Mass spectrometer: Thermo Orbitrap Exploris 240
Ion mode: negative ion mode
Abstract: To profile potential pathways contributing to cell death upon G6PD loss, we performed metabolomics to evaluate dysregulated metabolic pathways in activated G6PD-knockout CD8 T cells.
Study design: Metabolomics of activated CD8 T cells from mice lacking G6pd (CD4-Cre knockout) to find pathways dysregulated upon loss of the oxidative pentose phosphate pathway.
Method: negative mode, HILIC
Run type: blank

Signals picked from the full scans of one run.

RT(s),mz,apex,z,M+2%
722,99.006,3.5e5,-,-
725,117.019,2.8e5,1,-
725,89.024,2.8e5,-,-
729,141.017,1.5e6,-,-
729,94.981,6.7e5,-,-
732,89.024,2.9e5,-,-
738,100.986,1.6e5,-,-
741,99.006,3.5e5,-,-
750,103.004,3.2e5,1,-
763,141.017,1.5e6,-,-
764,99.006,3.8e5,-,-
764,228.932,2.8e5,-,-
766,89.024,2.7e5,-,-
770,141.017,1.5e6,-,-
771,119.035,3.1e5,-,-
771,172.958,2.4e5,-,-
773,188.939,6.0e5,-,-
773,99.006,3.6e5,-,-
782,228.932,2.8e5,-,-
787,94.981,5.5e5,-,-
787,99.006,3.8e5,-,-
789,172.958,3.0e5,-,-
792,99.006,3.8e5,-,-
792,116.929,2.5e5,-,-
794,204.971,2.7e5,-,-
794,89.024,2.6e5,-,-
795,141.017,1.7e6,-,-
795,99.006,3.9e5,-,-
795,181.009,2.7e5,-,-
797,172.958,3.3e5,-,-
800,194.906,4.8e5,-,-
800,116.929,3.5e5,-,-
800,178.903,1.6e5,-,-
804,94.981,5.2e5,-,-
804,89.024,2.5e5,-,-
804,217.003,1.3e5,-,-
805,141.017,1.7e6,-,-
805,194.906,5.8e5,-,-
805,116.929,4.0e5,-,-
805,100.986,1.4e5,-,-
809,119.035,2.8e5,-,-
812,188.939,4.8e5,-,-
812,172.958,3.6e5,-,-
812,228.932,2.4e5,-,-
815,99.006,4.1e5,1,-
815,181.009,2.8e5,1,-
815,100.986,1.5e5,-,-
817,204.971,2.8e5,-,-
820,99.006,4.3e5,1,-
820,116.929,3.1e5,-,-
820,228.932,2.4e5,-,-
827,194.906,9.4e5,-,-
827,116.929,7.3e5,-,-
827,99.006,4.4e5,-,-
827,89.024,2.7e5,-,-
827,195.906,1.5e5,-,-
827,127.001,1.5e5,-,-
829,172.958,4.1e5,-,-
830,178.903,1.1e5,-,-
832,99.006,3.1e5,-,-
834,141.017,1.1e6,-,-
835,96.970,1.7e6,-,-
835,260.976,1.1e5,-,-
837,99.006,2.7e5,-,-
837,78.959,2.6e5,-,-
840,191.020,5.0e5,-,-
840,89.024,3.1e5,-,-
845,96.970,3.2e6,-,-
845,94.981,1.0e6,-,-
846,96.970,3.3e6,-,-
846,78.959,3.6e5,-,-
846,216.928,2.9e5,-,-
849,96.970,3.2e6,-,-
849,119.035,3.5e5,-,-
852,174.947,6.3e5,-,-
856,96.970,3.3e6,-,-
856,94.981,1.1e6,-,-
856,78.959,3.5e5,-,-
860,89.024,3.3e5,-,-
860,126.905,1.4e5,-,-
866,96.970,3.0e6,-,-
870,216.928,2.4e5,-,-
877,94.981,1.1e6,-,-
881,94.981,1.1e6,-,-
884,78.959,2.8e5,-,-
884,216.928,2.3e5,-,-
889,141.017,1.0e6,-,-
889,78.959,2.7e5,-,-
890,96.970,2.6e6,-,-
890,200.955,1.1e5,-,-
894,141.017,1.0e6,-,-
897,94.981,1.1e6,-,-
905,216.928,2.2e5,-,-
906,155.002,3.8e5,-,-
911,94.981,1.1e6,-,-
915,119.017,1.6e5,-,-
919,96.970,2.3e6,-,-
919,191.020,3.1e5,-,-
919,172.958,2.4e5,-,-
919,216.928,2.1e5,-,-
923,141.017,9.2e5,-,-
924,94.981,1.1e6,-,-
926,96.970,2.3e6,-,-
928,216.928,2.3e5,-,-
929,191.020,3.7e5,-,-
933,96.970,2.4e6,-,-
939,216.928,2.7e5,-,-
941,94.981,9.7e5,-,-
943,96.970,3.0e6,-,-
946,96.970,5.2e6,-,-
947,96.961,1.2e5,-,-
949,216.928,3.3e5,-,-
950,89.024,5.1e5,-,-
950,121.030,2.0e5,-,-
950,127.001,1.3e5,-,-
952,191.020,5.6e5,-,-
954,356.861,1.2e5,-,-
955,78.959,6.4e5,-,-
955,216.928,3.7e5,-,-
957,141.017,6.8e5,-,-
957,78.959,6.7e5,-,-
957,196.895,5.7e5,-,-
960,194.946,1.9e6,-,-
960,334.880,3.6e5,1,4
960,199.170,1.3e5,1,-
960,236.903,1.1e5,-,-
960,283.264,1.0e5,-,-
961,176.936,8.2e5,-,-
961,292.924,6.1e5,-,-
961,314.905,3.7e5,-,-
961,412.882,2.2e5,-,-
961,198.918,1.5e5,-,-
961,394.846,1.1e5,-,-
963,96.970,5.7e6,-,-
963,78.959,7.0e5,-,-
963,119.035,4.4e5,-,-
967,119.035,4.0e5,-,-
972,96.970,5.8e6,-,-
976,336.888,1.6e5,-,-
978,141.017,1.0e6,-,-
980,78.959,4.6e5,-,-
981,127.001,2.2e5,-,-
981,75.009,1.8e5,-,-
983,141.017,1.2e6,-,-
983,89.024,7.3e5,-,-
983,96.971,1.1e5,-,-
986,94.981,1.0e6,-,-
987,96.970,3.5e6,-,-
987,141.017,1.1e6,-,-
989,178.973,3.9e5,-,-
989,127.001,1.7e5,-,-
995,174.947,1.1e6,-,-
998,96.970,3.5e6,-,-
1002,96.970,3.6e6,-,-
1003,94.981,1.3e6,-,-
1003,119.035,4.2e5,-,-
1005,194.946,1.3e6,-,-
1005,292.924,2.8e5,-,-
1006,176.936,6.4e5,-,-
1006,334.880,3.5e5,-,-
1006,119.017,1.7e5,-,-
1008,254.913,1.7e6,-,-
1008,94.981,1.6e6,-,-
1008,274.872,2.4e5,-,-
1008,236.903,2.0e5,-,-
1008,394.846,1.9e5,-,-
1009,174.947,1.6e6,-,-
1009,202.079,4.3e5,-,-
1009,374.847,1.8e5,-,-
1011,314.880,8.8e5,-,-
1012,96.970,3.5e6,-,-
1012,119.035,4.9e5,-,-
1014,174.947,1.7e6,-,-
1014,252.924,9.2e5,-,-
1014,234.914,5.8e5,-,-
1014,96.961,3.3e5,-,-
1014,358.887,2.3e5,1,6
1014,166.984,1.3e5,-,-
1016,330.902,3.7e5,1,8
1016,312.891,3.7e5,-,-
1016,348.912,1.7e5,1,8
1016,338.887,1.5e5,-,-
1016,278.921,1.1e5,-,-
1017,356.898,1.7e5,1,8
1019,155.002,5.5e5,-,-
1019,112.986,2.7e5,-,-
1019,121.031,2.0e5,-,-
1019,75.009,1.8e5,-,-
1020,174.947,1.6e6,-,-
1020,119.035,4.8e5,-,-
1022,96.970,3.1e6,-,-
1022,172.958,3.3e5,-,-
1023,94.981,1.5e6,-,-
1023,141.017,4.3e5,-,-
1023,178.973,1.7e5,-,-
1030,96.970,2.5e6,-,-
1030,94.981,1.4e6,-,-
1030,216.928,1.7e5,-,-
1030,119.017,1.5e5,-,-
1035,94.981,1.6e6,-,-
